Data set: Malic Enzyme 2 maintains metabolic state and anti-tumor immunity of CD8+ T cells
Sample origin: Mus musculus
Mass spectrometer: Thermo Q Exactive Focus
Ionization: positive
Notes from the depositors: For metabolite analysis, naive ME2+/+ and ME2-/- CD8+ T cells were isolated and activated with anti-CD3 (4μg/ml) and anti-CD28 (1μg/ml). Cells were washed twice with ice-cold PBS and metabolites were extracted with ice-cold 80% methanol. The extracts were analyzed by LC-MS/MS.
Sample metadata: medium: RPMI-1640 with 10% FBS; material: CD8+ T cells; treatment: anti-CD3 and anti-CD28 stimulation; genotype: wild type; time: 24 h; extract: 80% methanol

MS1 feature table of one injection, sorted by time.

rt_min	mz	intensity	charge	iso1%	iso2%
2.54	364.342	2.0e5	-	-	-
2.54	284.295	1.8e5	-	-	-
2.54	142.123	1.4e5	-	-	-
2.54	344.227	1.2e5	-	-	-
2.55	352.321	9.1e5	-	-	-
2.55	163.039	6.7e5	-	-	-
2.55	336.326	6.3e5	1	38	-
2.55	319.284	3.9e5	-	-	-
2.55	227.128	3.6e5	-	-	-
2.55	336.311	3.3e5	-	-	-
2.55	353.196	2.9e5	-	-	-
2.55	377.256	2.7e5	-	-	-
2.55	310.310	2.1e5	-	-	-
2.55	370.295	1.9e5	-	-	-
2.55	280.249	1.8e5	-	-	-
2.55	677.227	1.6e5	-	-	-
2.55	357.147	1.3e5	-	-	-
2.57	356.279	2.3e6	1	18	-
2.57	223.063	9.8e5	-	-	-
2.57	458.347	6.3e5	-	-	-
2.57	328.321	4.6e5	-	-	-
2.57	414.321	2.6e5	-	-	-
2.57	408.368	2.2e5	-	-	-
2.57	428.352	2.1e5	-	-	-
2.57	470.399	1.6e5	-	-	-
2.57	275.258	1.6e5	-	-	-
2.57	277.922	1.4e5	-	-	-
2.57	902.135	1.2e5	-	-	-
2.58	383.279	2.1e6	1	26	-
2.58	405.261	9.2e5	1	29	-
2.58	271.154	7.9e5	1	19	-
2.58	380.337	4.7e5	-	-	-
2.58	273.091	4.2e5	-	-	-
2.58	363.310	4.1e5	-	-	-
2.58	379.237	3.3e5	-	-	-
2.58	121.065	2.6e5	-	-	-
2.58	421.235	2.3e5	-	-	-
2.58	165.091	2.0e5	-	-	-
2.58	452.394	1.9e5	-	-	-
2.58	283.282	1.9e5	-	-	-
